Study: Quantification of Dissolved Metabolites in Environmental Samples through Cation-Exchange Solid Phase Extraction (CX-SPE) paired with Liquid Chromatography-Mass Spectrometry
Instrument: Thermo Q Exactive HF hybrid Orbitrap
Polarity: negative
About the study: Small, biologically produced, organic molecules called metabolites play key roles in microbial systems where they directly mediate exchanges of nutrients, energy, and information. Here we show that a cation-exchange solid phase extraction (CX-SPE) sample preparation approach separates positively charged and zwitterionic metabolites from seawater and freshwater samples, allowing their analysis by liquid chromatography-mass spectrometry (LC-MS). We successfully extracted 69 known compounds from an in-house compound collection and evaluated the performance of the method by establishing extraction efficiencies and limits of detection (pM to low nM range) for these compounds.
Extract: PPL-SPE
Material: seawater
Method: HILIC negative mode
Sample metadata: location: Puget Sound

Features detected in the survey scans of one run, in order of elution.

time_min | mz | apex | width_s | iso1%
9.57 | 158.035 | 4.3e4 | 6 | -
9.58 | 186.043 | 4.6e4 | 19 | -
9.61 | 112.998 | 2.4e5 | 51 | -
9.69 | 122.035 | 1.8e5 | 11 | -
9.69 | 178.062 | 4.3e4 | 22 | -
9.69 | 334.913 | 4.2e4 | 38 | -
9.71 | 336.899 | 1.1e5 | 44 | 24
9.71 | 250.050 | 1.1e5 | 54 | -
9.71 | 259.921 | 1.0e5 | 36 | -
9.71 | 152.883 | 1.0e5 | 51 | -
9.71 | 179.034 | 8.1e4 | 8 | -
9.71 | 132.992 | 7.7e4 | 47 | -
9.72 | 110.898 | 9.2e4 | 36 | -
9.72 | 260.918 | 7.2e4 | 32 | -
9.72 | 177.040 | 7.0e4 | 14 | -
9.72 | 242.930 | 6.1e4 | 7 | -
9.72 | 275.936 | 5.3e4 | 35 | -
9.72 | 135.044 | 4.8e4 | 7 | -
9.72 | 167.020 | 4.5e4 | 7 | -
9.74 | 74.939 | 1.4e5 | 41 | -
9.74 | 244.928 | 7.3e4 | 7 | -
9.75 | 329.923 | 2.7e5 | 40 | -
9.75 | 276.932 | 1.8e5 | 36 | -
9.75 | 257.925 | 1.4e5 | 39 | -
9.75 | 197.958 | 6.4e4 | 27 | -
9.77 | 88.003 | 3.3e5 | 19 | -
9.77 | 89.969 | 8.8e4 | 14 | -
9.77 | 252.942 | 7.6e4 | 29 | -
9.80 | 121.043 | 2.8e5 | 24 | -
9.80 | 130.888 | 1.5e5 | 32 | -
9.82 | 112.985 | 2.8e5 | 37 | -
9.82 | 117.018 | 1.9e5 | 43 | -
9.82 | 140.975 | 8.7e4 | 12 | -
9.82 | 68.995 | 5.2e4 | 30 | -
9.82 | 195.976 | 5.2e4 | 14 | -
9.83 | 108.901 | 1.4e5 | 36 | -
9.83 | 87.971 | 1.3e5 | 14 | -
9.83 | 142.972 | 8.7e4 | 12 | -
9.85 | 184.007 | 2.9e5 | 47 | 10
9.85 | 198.954 | 2.1e5 | 33 | -
9.85 | 132.885 | 7.9e4 | 21 | -
9.86 | 128.891 | 1.4e5 | 33 | -
9.88 | 122.035 | 1.8e5 | 6 | -
9.88 | 172.028 | 7.6e4 | 61 | -
9.89 | 215.033 | 3.1e5 | 5 | -
9.89 | 229.072 | 2.3e5 | 8 | -
9.89 | 215.056 | 1.6e5 | 5 | -
9.89 | 136.862 | 1.4e5 | 72 | -
9.89 | 221.053 | 1.2e5 | 5 | -
9.89 | 231.088 | 1.2e5 | 5 | -
9.89 | 257.067 | 1.2e5 | 5 | -
9.89 | 217.072 | 1.1e5 | 5 | -
9.89 | 217.030 | 1.1e5 | 5 | -
9.89 | 299.078 | 1.1e5 | 5 | -
9.89 | 329.125 | 1.0e5 | 7 | -
9.89 | 155.910 | 9.9e4 | 5 | -
9.89 | 241.072 | 9.7e4 | 8 | -
9.89 | 245.067 | 9.2e4 | 6 | -
9.89 | 143.070 | 8.7e4 | 12 | -
9.89 | 253.072 | 6.3e4 | 5 | -
9.89 | 285.062 | 5.6e4 | 62 | -
9.89 | 170.045 | 5.4e4 | 9 | -
9.89 | 255.051 | 5.3e4 | 17 | -
9.89 | 315.073 | 5.0e4 | 13 | -
9.89 | 239.056 | 4.9e4 | 50 | -
9.89 | 221.067 | 4.5e4 | 6 | -
9.89 | 186.043 | 4.3e4 | 6 | -
9.91 | 140.071 | 2.7e5 | 8 | -
9.91 | 115.039 | 1.1e5 | 7 | -
9.91 | 143.034 | 9.5e4 | 9 | -
9.91 | 169.051 | 4.8e4 | 12 | -
9.91 | 103.039 | 4.6e4 | 10 | -
9.91 | 245.103 | 4.4e4 | 13 | -
9.92 | 224.013 | 1.6e5 | 11 | -
9.92 | 226.010 | 6.3e4 | 10 | -
9.92 | 199.073 | 4.8e4 | 16 | -
9.92 | 255.100 | 4.3e4 | 31 | -
9.94 | 61.001 | 3.6e5 | 6 | -
9.94 | 287.912 | 1.6e5 | 11 | -
9.94 | 364.890 | 1.2e5 | 13 | 29
9.94 | 76.003 | 1.1e5 | 10 | -
9.94 | 268.902 | 1.0e5 | 14 | -
9.94 | 191.093 | 7.2e4 | 10 | -
9.94 | 212.132 | 5.8e4 | 6 | -
9.94 | 289.909 | 5.6e4 | 13 | -
9.94 | 270.899 | 5.1e4 | 14 | -
9.94 | 79.029 | 4.9e4 | 15 | -
9.94 | 290.906 | 4.5e4 | 42 | -
9.94 | 180.077 | 4.3e4 | 10 | -
9.96 | 167.053 | 8.0e4 | 6 | -
9.96 | 128.034 | 6.0e4 | 9 | -
9.96 | 94.996 | 4.8e4 | 14 | -
9.97 | 61.115 | 1.1e5 | 7 | -
9.97 | 348.870 | 8.1e4 | 15 | -
9.97 | 95.984 | 4.8e4 | 9 | -
9.99 | 123.901 | 1.5e5 | 216 | -
9.99 | 259.013 | 4.5e4 | 9 | -
9.99 | 171.102 | 4.3e4 | 62 | -
10.00 | 61.017 | 2.9e5 | 5 | -
10.00 | 212.235 | 5.6e4 | 14 | -
10.02 | 346.872 | 1.0e5 | 17 | -
10.02 | 211.912 | 6.9e4 | 14 | -
10.02 | 94.931 | 4.6e4 | 13 | -
10.02 | 127.075 | 4.2e4 | 6 | -
10.02 | 227.062 | 4.2e4 | 16 | -
10.04 | 66.009 | 3.1e5 | 6 | -
10.04 | 122.035 | 2.7e5 | 10 | -
10.04 | 108.019 | 1.9e5 | 11 | -
10.04 | 256.086 | 1.4e5 | 30 | -
10.04 | 61.115 | 1.4e5 | 4 | -
10.04 | 69.008 | 1.2e5 | 5 | -
10.04 | 377.142 | 1.0e5 | 15 | -
10.04 | 151.062 | 9.3e4 | 5 | -
10.04 | 76.987 | 8.4e4 | 4 | -
10.04 | 174.078 | 7.7e4 | 14 | -
10.04 | 84.027 | 6.1e4 | 84 | -
10.04 | 135.030 | 5.2e4 | 24 | -
10.04 | 211.278 | 5.0e4 | 14 | -
10.04 | 115.050 | 5.0e4 | 45 | -
10.04 | 212.877 | 4.7e4 | 15 | -
10.04 | 112.014 | 4.6e4 | 57 | -
10.04 | 141.030 | 4.5e4 | 15 | -
10.05 | 90.009 | 2.7e5 | 4 | -
10.05 | 149.046 | 1.8e5 | 12 | -
10.05 | 67.029 | 1.3e5 | 8 | -
10.05 | 152.046 | 1.2e5 | 15 | -
10.05 | 161.046 | 1.1e5 | 11 | -
10.05 | 135.067 | 1.0e5 | 13 | -
10.05 | 160.062 | 8.0e4 | 21 | -
10.05 | 61.036 | 7.1e4 | 19 | -
10.05 | 86.036 | 7.0e4 | 9 | -
10.05 | 243.100 | 5.9e4 | 49 | -
10.05 | 182.046 | 5.5e4 | 44 | -
10.05 | 155.035 | 5.0e4 | 44 | -
10.05 | 94.040 | 4.7e4 | 30 | -
10.07 | 167.053 | 8.7e4 | 9 | -
10.07 | 61.027 | 8.3e4 | 24 | -
10.07 | 126.904 | 4.8e4 | 35 | -
10.08 | 206.046 | 2.6e5 | 74 | -
10.08 | 214.081 | 2.2e5 | 7 | -
10.08 | 210.004 | 1.2e5 | 9 | -
10.08 | 241.035 | 6.6e4 | 8 | -
10.10 | 223.073 | 6.5e4 | 21 | -
10.12 | 79.956 | 1.9e5 | 25 | -
10.12 | 207.030 | 1.7e5 | 9 | -
10.12 | 102.055 | 1.2e5 | 74 | -
10.12 | 163.039 | 6.7e4 | 10 | -
10.12 | 166.014 | 5.4e4 | 10 | -
10.12 | 127.039 | 5.0e4 | 18 | -
10.12 | 94.962 | 4.5e4 | 14 | -
10.13 | 127.025 | 6.4e4 | 11 | -
10.13 | 339.120 | 5.5e4 | 13 | -
10.17 | 111.952 | 5.2e4 | 7 | -
10.17 | 95.060 | 4.8e4 | 74 | -
10.18 | 162.078 | 8.3e4 | 8 | -
10.18 | 212.133 | 6.9e4 | 16 | -
10.20 | 104.024 | 7.9e4 | 7 | -
10.23 | 158.035 | 4.5e4 | 26 | -
10.24 | 90.009 | 2.3e5 | 8 | -
10.24 | 172.062 | 1.8e5 | 8 | -
10.24 | 210.078 | 1.1e5 | 10 | -
10.24 | 165.077 | 1.0e5 | 34 | -
10.24 | 108.039 | 9.7e4 | 9 | -
10.24 | 239.106 | 8.4e4 | 9 | -
10.24 | 199.061 | 8.4e4 | 74 | -
10.24 | 156.056 | 7.6e4 | 10 | -
10.24 | 165.040 | 7.3e4 | 12 | -
10.24 | 128.034 | 6.7e4 | 23 | -
10.24 | 255.100 | 6.1e4 | 9 | -
10.24 | 199.073 | 6.0e4 | 18 | -
10.24 | 177.041 | 4.7e4 | 9 | -
10.26 | 211.912 | 8.4e4 | 20 | -
10.26 | 212.235 | 6.1e4 | 16 | -
10.26 | 93.045 | 4.9e4 | 28 | -
10.26 | 95.028 | 4.8e4 | 8 | -
10.26 | 227.062 | 4.4e4 | 24 | -
10.28 | 61.017 | 3.5e5 | 9 | -
10.28 | 99.044 | 1.1e5 | 15 | -
10.28 | 212.239 | 5.8e4 | 11 | -
10.29 | 95.984 | 4.7e4 | 4 | -
10.31 | 95.975 | 1.7e5 | 19 | -
10.31 | 203.056 | 1.1e5 | 15 | -
10.31 | 61.027 | 8.9e4 | 13 | -
10.31 | 78.973 | 5.5e4 | 93 | -
10.32 | 205.159 | 2.9e5 | 433 | 17
10.32 | 250.037 | 1.1e5 | 64 | -
10.32 | 167.053 | 9.8e4 | 38 | -
10.32 | 212.017 | 7.2e4 | 50 | -
10.32 | 339.905 | 6.7e4 | 15 | -
10.32 | 369.120 | 4.9e4 | 8 | -
10.34 | 113.035 | 1.0e5 | 19 | -
10.34 | 239.140 | 6.9e4 | 16 | -
10.34 | 341.109 | 6.2e4 | 10 | -
10.34 | 217.108 | 5.8e4 | 16 | -
10.34 | 94.962 | 5.1e4 | 43 | -
10.34 | 147.056 | 4.2e4 | 17 | -
10.36 | 201.077 | 3.2e5 | 15 | -
10.36 | 107.043 | 3.0e5 | 86 | -
10.36 | 137.940 | 3.0e5 | 197 | -
10.36 | 95.024 | 2.8e5 | 52 | -
10.36 | 147.067 | 2.7e5 | 34 | -
10.36 | 162.067 | 2.0e5 | 24 | -
10.36 | 139.006 | 1.9e5 | 63 | -
10.36 | 146.071 | 1.8e5 | 5 | -
10.36 | 114.019 | 1.6e5 | 61 | -
10.36 | 190.073 | 1.4e5 | 35 | -
10.36 | 202.073 | 1.4e5 | 15 | -
10.36 | 116.024 | 1.2e5 | 6 | -
10.36 | 183.067 | 1.2e5 | 26 | -
10.36 | 161.083 | 9.5e4 | 15 | -
10.36 | 164.082 | 9.0e4 | 16 | -
10.36 | 237.089 | 7.4e4 | 9 | -
10.36 | 211.061 | 7.1e4 | 44 | -
10.36 | 148.062 | 5.8e4 | 26 | -
10.36 | 211.073 | 5.6e4 | 23 | -
10.36 | 146.054 | 5.6e4 | 19 | -
10.36 | 232.084 | 5.1e4 | 7 | -
10.36 | 177.041 | 5.0e4 | 24 | -
10.36 | 136.991 | 5.0e4 | 76 | -
10.36 | 117.045 | 4.8e4 | 33 | -
10.36 | 162.030 | 4.5e4 | 19 | -
10.36 | 84.044 | 4.5e4 | 35 | -
10.36 | 164.065 | 4.2e4 | 11 | -
10.37 | 121.028 | 2.7e5 | 32 | -
10.37 | 79.956 | 1.3e5 | 37 | -
10.37 | 61.027 | 7.7e4 | 27 | -
10.37 | 109.941 | 6.3e4 | 157 | -
10.37 | 115.029 | 5.4e4 | 17 | -
10.37 | 253.072 | 4.6e4 | 30 | -
10.39 | 243.051 | 6.4e4 | 58 | -
10.42 | 96.056 | 1.5e5 | 36 | -
10.42 | 127.050 | 8.4e4 | 34 | -
10.42 | 94.004 | 8.4e4 | 7 | -
10.42 | 76.987 | 6.9e4 | 8 | -
10.42 | 79.029 | 6.8e4 | 7 | -
10.42 | 137.046 | 5.3e4 | 24 | -
10.44 | 61.017 | 3.2e5 | 9 | -
10.44 | 141.000 | 1.5e5 | 67 | -
10.44 | 94.029 | 1.4e5 | 80 | -
10.44 | 235.121 | 5.4e4 | 23 | -
10.44 | 164.035 | 4.5e4 | 12 | -
10.45 | 114.935 | 1.5e5 | 74 | -
10.45 | 169.025 | 8.9e4 | 10 | -
10.45 | 61.998 | 7.6e4 | 64 | -
10.45 | 142.040 | 7.2e4 | 24 | -
10.45 | 94.931 | 5.5e4 | 27 | -
10.45 | 61.004 | 5.2e4 | 5 | -
10.47 | 135.030 | 5.0e4 | 29 | -
10.47 | 108.995 | 4.4e4 | 34 | -
10.51 | 76.003 | 6.5e4 | 22 | -
10.53 | 122.035 | 3.0e5 | 16 | -
10.53 | 108.019 | 1.7e5 | 16 | -
10.53 | 113.035 | 1.2e5 | 17 | -
10.53 | 179.057 | 1.1e5 | 7 | -
10.53 | 126.030 | 7.6e4 | 8 | -
10.53 | 139.050 | 7.5e4 | 16 | -
10.53 | 141.030 | 6.2e4 | 16 | -
10.53 | 149.082 | 4.8e4 | 12 | -
10.53 | 127.075 | 4.7e4 | 28 | -
10.55 | 189.077 | 2.7e5 | 26 | -
10.55 | 132.867 | 2.3e5 | 7 | -
10.55 | 138.066 | 2.1e5 | 35 | -
10.55 | 137.035 | 1.5e5 | 35 | -
10.55 | 134.864 | 1.4e5 | 7 | -
10.55 | 94.924 | 1.3e5 | 6 | -
10.55 | 108.056 | 1.3e5 | 30 | -
10.55 | 85.998 | 1.2e5 | 6 | -
10.55 | 196.065 | 1.2e5 | 6 | -
10.55 | 98.966 | 1.1e5 | 6 | -
10.55 | 152.046 | 1.1e5 | 9 | -
10.55 | 224.013 | 8.9e4 | 8 | -
10.55 | 346.872 | 8.6e4 | 11 | -
10.55 | 191.057 | 7.9e4 | 12 | -
10.55 | 140.046 | 7.7e4 | 13 | -
10.55 | 87.019 | 7.2e4 | 10 | -
10.55 | 138.030 | 7.1e4 | 9 | -
10.55 | 178.062 | 6.8e4 | 8 | -
10.55 | 136.862 | 6.7e4 | 9 | -
10.55 | 167.836 | 6.7e4 | 7 | -
10.55 | 112.039 | 6.3e4 | 23 | -
10.55 | 193.073 | 6.0e4 | 25 | -
10.55 | 117.091 | 5.8e4 | 42 | -
10.55 | 159.030 | 5.8e4 | 23 | -
10.55 | 155.045 | 5.4e4 | 8 | -
10.55 | 153.030 | 5.2e4 | 22 | -
10.55 | 211.931 | 5.0e4 | 10 | -
10.55 | 180.926 | 5.0e4 | 8 | -
10.55 | 116.034 | 4.9e4 | 55 | -
10.55 | 199.073 | 4.5e4 | 9 | -
10.55 | 211.277 | 4.4e4 | 9 | -
10.56 | 160.841 | 3.4e5 | 4 | -
10.56 | 195.811 | 3.0e5 | 4 | -
10.56 | 92.927 | 1.5e5 | 6 | -
10.56 | 199.805 | 1.5e5 | 4 | -
10.56 | 61.115 | 1.4e5 | 8 | -
10.56 | 169.833 | 7.8e4 | 5 | -
10.56 | 182.057 | 5.7e4 | 7 | -
10.56 | 112.014 | 5.6e4 | 8 | -
10.56 | 171.831 | 5.1e4 | 5 | -
10.56 | 259.083 | 4.7e4 | 53 | -
10.56 | 225.040 | 4.6e4 | 24 | -
10.61 | 313.931 | 7.5e4 | 72 | -
10.61 | 61.028 | 6.5e4 | 9 | -
10.61 | 148.112 | 6.3e4 | 14 | -
10.61 | 273.062 | 4.4e4 | 45 | -
10.61 | 145.983 | 4.3e4 | 191 | -
10.62 | 125.899 | 6.8e4 | 21 | -
10.62 | 176.046 | 4.6e4 | 14 | -
10.64 | 121.028 | 3.1e5 | 26 | -
10.64 | 122.967 | 2.1e5 | 51 | -
10.64 | 212.018 | 7.5e4 | 45 | -
10.64 | 223.025 | 4.8e4 | 9 | -
10.64 | 212.236 | 4.6e4 | 20 | -
10.66 | 211.073 | 6.5e4 | 7 | -
10.67 | 89.013 | 9.6e4 | 18 | -
10.67 | 151.051 | 6.3e4 | 45 | -
10.67 | 179.034 | 4.8e4 | 20 | -
10.67 | 94.963 | 4.6e4 | 20 | -
10.67 | 132.039 | 4.2e4 | 16 | -
10.72 | 299.078 | 4.5e4 | 23 | -
10.72 | 211.277 | 4.4e4 | 18 | -
10.72 | 339.109 | 4.3e4 | 27 | -
10.74 | 195.051 | 2.9e5 | 72 | -
10.74 | 272.019 | 1.0e5 | 63 | -
10.75 | 139.975 | 4.3e4 | 51 | -
10.77 | 61.115 | 1.2e5 | 20 | -
10.80 | 78.966 | 2.7e5 | 95 | -
10.82 | 215.092 | 1.7e5 | 9 | -
10.82 | 182.046 | 5.6e4 | 10 | -
10.82 | 240.089 | 4.8e4 | 7 | -
10.83 | 122.035 | 2.4e5 | 13 | -
10.83 | 216.089 | 1.1e5 | 15 | -
10.83 | 119.060 | 1.1e5 | 19 | -
10.83 | 225.089 | 1.1e5 | 20 | -
10.83 | 312.012 | 1.0e5 | 120 | -
10.83 | 164.046 | 9.0e4 | 7 | -
10.83 | 228.089 | 9.0e4 | 10 | -
10.83 | 146.054 | 5.7e4 | 9 | -
10.83 | 172.070 | 5.3e4 | 38 | -
10.83 | 243.100 | 5.1e4 | 20 | -
10.83 | 218.105 | 5.0e4 | 7 | -
10.83 | 176.057 | 4.7e4 | 42 | -
10.85 | 155.009 | 3.6e5 | 11 | -
10.85 | 176.082 | 6.2e4 | 11 | -
10.85 | 113.060 | 4.6e4 | 71 | -
10.85 | 199.073 | 4.5e4 | 16 | -
10.86 | 183.029 | 5.6e4 | 12 | -
10.88 | 167.053 | 7.7e4 | 15 | -
10.88 | 197.045 | 5.2e4 | 52 | -
10.89 | 115.075 | 1.5e5 | 35 | -
10.91 | 185.082 | 1.2e5 | 19 | -
10.91 | 61.036 | 6.6e4 | 23 | -
10.93 | 227.057 | 1.1e5 | 35 | -
10.93 | 185.045 | 7.6e4 | 20 | -
10.93 | 128.034 | 7.3e4 | 26 | -
10.93 | 76.003 | 5.6e4 | 32 | -
10.93 | 76.987 | 5.4e4 | 19 | -
10.93 | 180.077 | 4.5e4 | 10 | -
10.93 | 258.921 | 4.3e4 | 42 | -
10.96 | 169.051 | 5.3e4 | 30 | -
10.96 | 97.065 | 5.0e4 | 15 | -
10.96 | 61.009 | 4.6e4 | 8 | -
10.96 | 170.046 | 4.3e4 | 26 | -
10.97 | 71.013 | 1.4e5 | 25 | -
10.99 | 61.027 | 9.4e4 | 15 | -
10.99 | 92.927 | 7.5e4 | 7 | -
10.99 | 193.073 | 6.1e4 | 34 | -
10.99 | 116.034 | 5.7e4 | 8 | -
10.99 | 94.924 | 5.6e4 | 8 | -
10.99 | 218.068 | 5.5e4 | 23 | -
10.99 | 74.961 | 5.5e4 | 18 | -
10.99 | 141.030 | 5.3e4 | 7 | -
10.99 | 155.045 | 4.8e4 | 7 | -
10.99 | 94.040 | 4.7e4 | 23 | -
11.01 | 122.035 | 2.8e5 | 8 | -
11.01 | 96.984 | 2.5e5 | 94 | -
11.01 | 201.040 | 1.1e5 | 30 | -
11.01 | 84.019 | 8.0e4 | 11 | -
11.01 | 151.062 | 7.7e4 | 10 | -
11.01 | 140.046 | 7.1e4 | 9 | -
11.01 | 178.062 | 6.4e4 | 19 | -
11.01 | 137.046 | 6.0e4 | 12 | -
11.01 | 154.061 | 5.4e4 | 49 | -
11.01 | 205.073 | 5.3e4 | 14 | -
11.01 | 148.062 | 4.5e4 | 24 | -
11.01 | 232.084 | 4.4e4 | 6 | -
11.02 | 212.132 | 6.9e4 | 40 | -
11.02 | 157.011 | 5.7e4 | 22 | -
11.02 | 199.025 | 5.2e4 | 14 | -
11.02 | 94.996 | 5.1e4 | 36 | -
11.02 | 193.014 | 4.9e4 | 11 | -
11.02 | 132.029 | 4.3e4 | 51 | -
11.04 | 234.933 | 5.0e4 | 31 | -
11.05 | 235.954 | 1.1e5 | 93 | -
11.05 | 136.936 | 7.5e4 | 18 | -
11.05 | 235.121 | 4.4e4 | 44 | -
11.09 | 61.017 | 2.9e5 | 11 | -
11.09 | 61.002 | 1.2e5 | 8 | -
11.09 | 134.972 | 6.5e4 | 63 | -
11.09 | 94.931 | 4.3e4 | 32 | -
